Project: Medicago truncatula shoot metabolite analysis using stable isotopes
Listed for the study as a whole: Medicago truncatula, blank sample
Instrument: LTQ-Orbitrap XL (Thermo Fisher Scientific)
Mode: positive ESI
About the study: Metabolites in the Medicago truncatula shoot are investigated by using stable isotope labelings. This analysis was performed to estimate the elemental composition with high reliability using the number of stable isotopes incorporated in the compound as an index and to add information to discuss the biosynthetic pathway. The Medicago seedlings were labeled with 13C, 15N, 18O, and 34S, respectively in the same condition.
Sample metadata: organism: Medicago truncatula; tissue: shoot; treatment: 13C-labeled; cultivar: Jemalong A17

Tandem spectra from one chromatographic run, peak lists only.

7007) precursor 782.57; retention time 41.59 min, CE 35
-----
474.39(28)
502.45(190)
520.31(73)
525.35(22)
597.52(38)
598.72(153)
599.62(40)
721.89(351)
722.50(999)
723.51(482)
746.46(42)
764.37(62)
766.47(28)
-----

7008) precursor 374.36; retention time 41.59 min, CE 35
-----
122.09(41)
312.41(27)
326.48(999)
338.45(42)
356.44(431)
-----

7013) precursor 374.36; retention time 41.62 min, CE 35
-----
122.01(60)
294.43(22)
312.54(27)
326.43(999)
338.46(51)
356.49(438)
-----

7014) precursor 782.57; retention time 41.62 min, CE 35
-----
425.27(29)
443.44(34)
450.91(30)
464.93(29)
502.44(239)
520.31(87)
552.74(22)
573.86(23)
583.50(25)
597.70(114)
598.59(145)
599.48(27)
641.53(78)
666.64(28)
721.73(135)
722.48(999)
723.48(608)
738.47(20)
745.67(22)
-----

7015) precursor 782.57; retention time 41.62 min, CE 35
-----
317.24(190)
324.54(83)
407.38(107)
429.14(112)
453.40(221)
462.61(104)
465.34(140)
476.38(127)
502.36(264)
503.48(454)
521.52(342)
523.60(99)
541.46(91)
543.59(99)
561.81(97)
571.75(118)
600.16(363)
629.99(133)
642.51(396)
643.58(86)
653.17(223)
672.18(81)
681.10(94)
685.44(174)
710.80(96)
711.84(103)
720.02(142)
722.61(98)
723.46(900)
724.48(999)
725.27(138)
737.93(116)
739.47(95)
741.27(92)
765.53(559)
766.28(80)
-----

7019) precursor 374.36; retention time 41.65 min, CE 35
-----
122.04(46)
294.46(23)
312.51(31)
326.44(999)
338.61(61)
356.47(458)
-----

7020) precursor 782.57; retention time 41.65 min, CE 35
-----
502.39(93)
518.36(22)
520.32(38)
576.56(21)
598.36(129)
599.63(55)
641.44(29)
721.47(136)
722.46(999)
723.56(281)
-----

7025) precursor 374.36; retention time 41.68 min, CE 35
-----
122.07(46)
312.45(26)
326.45(999)
338.50(44)
356.43(453)
-----

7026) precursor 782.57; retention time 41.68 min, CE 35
-----
502.51(142)
520.43(64)
597.60(55)
598.53(142)
599.58(47)
641.44(21)
721.67(148)
722.46(999)
723.51(329)
-----

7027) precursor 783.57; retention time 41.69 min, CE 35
-----
317.42(190)
324.33(148)
351.25(93)
408.37(106)
415.48(62)
446.31(71)
461.58(176)
463.30(106)
471.30(242)
474.34(214)
477.39(86)
487.10(291)
502.22(139)
503.61(582)
516.45(118)
519.34(188)
520.26(308)
521.47(525)
524.29(96)
544.98(150)
545.65(110)
581.31(87)
585.52(110)
600.63(557)
611.58(494)
615.92(72)
667.83(214)
685.50(74)
689.73(105)
701.39(89)
722.34(561)
723.37(999)
724.35(654)
735.35(112)
747.57(65)
765.74(461)
-----

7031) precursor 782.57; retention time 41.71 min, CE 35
-----
502.49(79)
503.58(33)
520.43(69)
597.86(29)
598.64(134)
599.57(49)
641.55(32)
721.73(177)
722.42(999)
723.36(269)
736.27(26)
749.54(25)
763.53(21)
764.47(60)
-----

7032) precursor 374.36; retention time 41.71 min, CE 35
-----
122.05(56)
294.39(23)
312.44(23)
326.40(999)
338.45(50)
356.51(447)
-----

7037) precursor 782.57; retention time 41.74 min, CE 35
-----
478.50(35)
502.34(81)
520.38(47)
525.32(25)
598.41(159)
599.50(39)
641.61(55)
721.53(146)
722.40(999)
723.46(372)
763.84(22)
-----

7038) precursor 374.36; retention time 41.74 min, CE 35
-----
122.14(39)
279.34(28)
312.42(26)
326.43(999)
338.55(55)
356.48(461)
-----

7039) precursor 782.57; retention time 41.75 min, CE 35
-----
239.19(152)
399.35(193)
419.71(243)
438.72(182)
470.12(149)
492.80(106)
500.42(126)
502.38(982)
504.38(999)
520.60(133)
522.42(99)
529.30(138)
560.55(102)
561.59(212)
599.48(244)
600.90(265)
602.19(191)
612.74(372)
632.45(185)
643.58(162)
653.74(150)
655.96(133)
663.47(138)
686.92(121)
699.53(111)
712.45(130)
724.16(661)
724.87(337)
725.54(867)
726.87(151)
728.57(101)
738.73(184)
745.16(111)
748.47(130)
756.78(231)
759.77(199)
-----

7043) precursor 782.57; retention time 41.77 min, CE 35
-----
385.18(28)
502.46(91)
520.32(40)
598.48(102)
599.61(85)
641.54(44)
721.62(164)
722.43(999)
723.56(295)
750.43(33)
763.68(50)
764.64(24)
-----

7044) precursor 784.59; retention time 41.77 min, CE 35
-----
309.48(102)
375.45(120)
461.51(290)
479.03(103)
494.57(75)
496.46(114)
502.36(571)
503.40(362)
504.45(468)
505.25(79)
516.54(100)
520.47(406)
521.34(454)
522.49(519)
528.35(103)
534.17(229)
577.30(103)
584.25(176)
592.25(78)
599.52(160)
600.57(121)
601.35(81)
608.56(91)
616.58(77)
625.28(188)
626.35(102)
643.50(327)
656.60(95)
672.70(76)
723.54(224)
724.76(999)
738.55(312)
752.36(85)
757.00(103)
765.80(149)
767.40(121)
-----

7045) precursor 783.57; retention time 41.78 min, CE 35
-----
305.63(68)
422.40(86)
433.40(87)
437.36(97)
447.14(119)
459.56(69)
501.45(90)
502.43(358)
503.49(370)
520.46(449)
521.44(226)
557.79(91)
577.48(150)
598.42(200)
599.61(132)
600.73(277)
611.27(93)
640.72(88)
643.17(101)
645.49(70)
654.99(99)
659.35(110)
666.82(124)
681.56(71)
684.76(72)
688.79(84)
696.27(94)
698.32(156)
720.39(108)
723.36(999)
724.51(482)
736.80(72)
737.73(148)
747.54(91)
765.57(480)
774.48(74)
-----

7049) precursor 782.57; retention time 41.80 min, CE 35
-----
502.50(146)
520.44(74)
598.54(117)
599.47(37)
721.66(224)
722.45(999)
723.54(323)
763.32(28)
764.25(20)
-----

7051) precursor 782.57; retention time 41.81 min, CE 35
-----
317.47(154)
338.41(288)
420.59(189)
457.76(271)
461.86(466)
478.22(215)
483.03(168)
487.64(150)
502.37(858)
503.55(405)
504.52(633)
517.21(153)
520.11(165)
520.75(450)
521.54(161)
522.53(704)
525.52(154)
577.61(162)
578.82(154)
589.43(137)
599.58(171)
600.92(506)
612.55(219)
613.73(203)
643.52(194)
650.61(176)
661.72(193)
722.94(658)
724.52(999)
725.61(419)
733.01(190)
738.77(153)
742.72(171)
752.22(243)
765.49(583)
766.28(611)
-----

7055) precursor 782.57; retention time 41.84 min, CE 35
-----
502.46(78)
520.44(45)
598.60(140)
599.69(79)
641.40(44)
721.85(325)
722.50(999)
723.37(416)
764.35(26)
-----

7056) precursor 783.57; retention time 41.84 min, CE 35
-----
348.06(42)
349.43(40)
439.83(118)
456.22(50)
457.45(97)
463.28(74)
467.16(153)
475.20(116)
502.46(248)
503.47(148)
504.91(76)
520.58(178)
521.72(247)
527.26(74)
543.79(44)
557.61(40)
561.50(56)
575.49(63)
576.38(43)
595.02(44)
597.59(62)
599.59(59)
600.52(101)
642.35(244)
643.24(159)
653.79(115)
665.19(79)
667.60(42)
671.47(217)
685.29(122)
689.49(46)
723.53(380)
724.57(999)
727.53(84)
737.98(92)
765.46(66)
-----

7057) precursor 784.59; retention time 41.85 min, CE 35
-----
250.12(258)
435.19(107)
440.58(172)
461.65(225)
482.52(171)
502.65(999)
503.65(402)
504.46(741)
506.75(112)
518.63(200)
520.27(253)
521.31(302)
522.56(439)
524.57(144)
541.44(102)
557.17(166)
599.44(90)
600.66(199)
618.62(151)
643.60(199)
661.83(94)
663.62(224)
680.80(138)
684.42(108)
723.52(140)
724.47(858)
725.43(524)
737.55(147)
738.62(642)
739.55(104)
748.45(234)
752.23(98)
753.94(92)
762.58(194)
766.24(413)
767.02(97)
-----

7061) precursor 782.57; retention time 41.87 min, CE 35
-----
391.62(25)
502.33(170)
520.36(66)
576.52(43)
597.44(31)
598.59(235)
599.60(91)
619.88(22)
640.73(28)
641.55(47)
721.68(193)
722.48(999)
723.48(441)
765.94(28)
-----

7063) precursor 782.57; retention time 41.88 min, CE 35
-----
235.01(117)
318.40(134)
320.62(103)
341.36(110)
393.38(86)
461.33(166)
470.91(158)
486.53(80)
502.59(414)
503.96(251)
504.67(237)
508.29(89)
520.45(288)
521.43(284)
522.36(315)
525.56(86)
532.96(170)
575.86(85)
585.58(83)
599.09(114)
599.90(173)
602.01(96)
616.43(110)
643.24(181)
643.92(135)
644.57(163)
655.97(117)
689.39(83)
721.23(86)
722.73(215)
724.10(999)
725.14(208)
748.45(137)
764.12(162)
766.15(493)
767.27(89)
-----

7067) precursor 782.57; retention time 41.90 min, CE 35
-----
502.58(89)
520.31(46)
597.59(27)
598.56(120)
599.49(83)
722.35(999)
723.45(269)
-----

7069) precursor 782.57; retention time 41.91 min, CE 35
-----
351.26(138)
419.24(101)
461.56(250)
502.52(831)
503.50(239)
504.42(192)
520.67(179)
521.54(258)
522.62(334)
552.87(225)
556.50(89)
596.52(82)
600.29(173)
601.55(374)
607.19(143)
610.39(90)
612.48(91)
642.68(85)
643.58(281)
661.92(290)
686.58(78)
695.47(112)
719.37(115)
723.04(83)
724.45(999)
725.30(200)
739.51(143)
741.44(133)
748.53(169)
752.62(116)
758.23(91)
759.91(188)
766.05(332)
766.89(146)
767.85(163)
774.94(116)
-----

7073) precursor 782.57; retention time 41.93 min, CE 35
-----
502.45(137)
520.41(48)
597.88(45)
598.70(65)
599.46(68)
641.40(46)
677.97(26)
721.73(159)
722.44(999)
723.50(368)
764.25(40)
-----

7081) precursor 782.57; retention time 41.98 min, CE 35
-----
263.20(103)
321.28(72)
334.54(75)
340.88(140)
362.30(99)
365.43(167)
449.53(95)
466.05(86)
482.43(212)
486.56(171)
502.36(999)
503.39(304)
504.34(841)
521.36(251)
522.46(194)
528.67(198)
542.37(140)
551.57(100)
577.40(264)
581.41(90)
598.27(154)
599.59(497)
601.80(94)
610.85(102)
637.54(85)
640.63(128)
643.53(220)
650.86(122)
684.45(100)
686.90(73)
724.45(166)
725.58(530)
727.48(141)
754.43(147)
765.98(213)
766.70(494)
-----

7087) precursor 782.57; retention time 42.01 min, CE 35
-----
388.80(150)
437.48(125)
457.63(149)
500.15(134)
502.47(999)
503.54(450)
504.63(843)
514.68(226)
518.35(219)
520.60(818)
521.38(502)
522.24(238)
551.47(105)
592.54(109)
598.68(322)
599.67(225)
600.74(199)
601.54(246)
612.48(109)
637.39(124)
643.44(295)
644.48(461)
686.33(236)
697.42(84)
719.48(185)
722.85(142)
724.11(891)
724.97(375)
725.70(188)
728.45(148)
738.84(173)
740.54(90)
741.35(147)
743.03(84)
758.56(86)
766.21(243)
-----

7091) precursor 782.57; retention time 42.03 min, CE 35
-----
502.49(180)
520.50(73)
554.33(34)
598.47(157)
599.43(84)
641.50(64)
721.25(70)
722.45(999)
723.41(311)
739.60(28)
-----

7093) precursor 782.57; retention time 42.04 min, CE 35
-----
336.45(88)
352.24(86)
355.54(88)
367.45(196)
391.89(116)
443.36(93)
478.75(87)
502.46(727)
503.40(274)
504.44(826)
520.36(627)
521.53(120)
522.47(214)
535.73(150)
557.55(100)
561.19(324)
568.57(131)
569.38(91)
588.76(159)
597.74(88)
600.63(218)
601.62(412)
612.91(217)
617.66(97)
642.72(115)
643.63(348)
657.18(211)
662.25(147)
686.45(121)
720.40(142)
724.54(999)
725.50(422)
738.61(93)
752.81(86)
764.19(152)
766.37(396)
-----

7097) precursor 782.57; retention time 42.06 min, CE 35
-----
478.54(29)
502.46(233)
520.38(144)
524.99(21)
574.96(37)
596.96(33)
597.64(23)
598.53(134)
599.65(90)
641.63(60)
719.50(20)
721.77(339)
722.42(999)
723.55(318)
749.58(26)
763.98(68)
764.76(42)
-----

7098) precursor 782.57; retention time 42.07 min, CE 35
-----
222.77(94)
436.34(106)
443.33(108)
448.41(418)
459.85(199)
461.64(104)
481.55(113)
490.59(102)
492.54(119)
502.57(999)
503.60(271)
504.62(590)
513.38(99)
520.51(368)
521.52(124)
522.47(282)
542.38(126)
554.90(181)
559.48(214)
579.67(104)
599.00(340)
600.50(116)
606.73(195)
621.05(344)
641.21(97)
643.55(246)
647.38(104)
654.43(102)
661.13(114)
686.56(101)
707.39(92)
724.61(971)
737.69(108)
741.18(202)
747.88(146)
766.12(158)
-----

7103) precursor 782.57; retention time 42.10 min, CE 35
-----
465.52(23)
502.53(146)
520.47(46)
597.89(25)
598.51(102)
599.56(62)
641.54(32)
722.39(999)
723.49(346)
-----

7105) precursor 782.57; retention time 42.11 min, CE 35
-----
272.34(161)
307.28(235)
317.36(321)
369.76(140)
381.66(122)
407.22(216)
461.23(415)
462.62(151)
476.46(123)
479.63(119)
486.36(162)
489.47(196)
492.56(113)
502.52(861)
503.42(337)
504.56(680)
520.47(999)
521.42(515)
522.46(454)
525.55(192)
530.43(225)
535.52(142)
559.60(216)
560.46(147)
600.52(196)
617.33(145)
643.58(239)
723.48(228)
724.45(835)
725.65(442)
729.47(265)
741.53(250)
751.30(176)
765.80(217)
766.85(631)
767.47(644)
-----

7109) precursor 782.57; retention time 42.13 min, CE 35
-----
385.50(24)
502.39(179)
520.35(77)
598.59(175)
599.47(48)
641.42(46)
722.31(999)
723.41(444)
761.06(22)
-----

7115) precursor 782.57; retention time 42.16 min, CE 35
-----
385.20(21)
502.38(83)
520.42(76)
598.04(74)
598.82(141)
599.59(67)
641.33(26)
721.65(137)
722.45(999)
723.50(320)
764.39(48)
-----

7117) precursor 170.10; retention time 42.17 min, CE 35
-----
91.97(999)
92.99(163)
112.12(27)
128.25(31)
141.16(59)
142.27(59)
143.09(90)
149.43(146)
152.11(261)
153.11(124)
155.25(75)
158.16(81)
170.16(229)
-----

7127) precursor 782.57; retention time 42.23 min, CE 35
-----
466.51(25)
474.31(20)
479.64(27)
502.35(148)
520.47(89)
597.55(27)
598.50(188)
599.43(80)
629.73(29)
641.60(51)
721.36(91)
722.42(999)
723.53(468)
-----
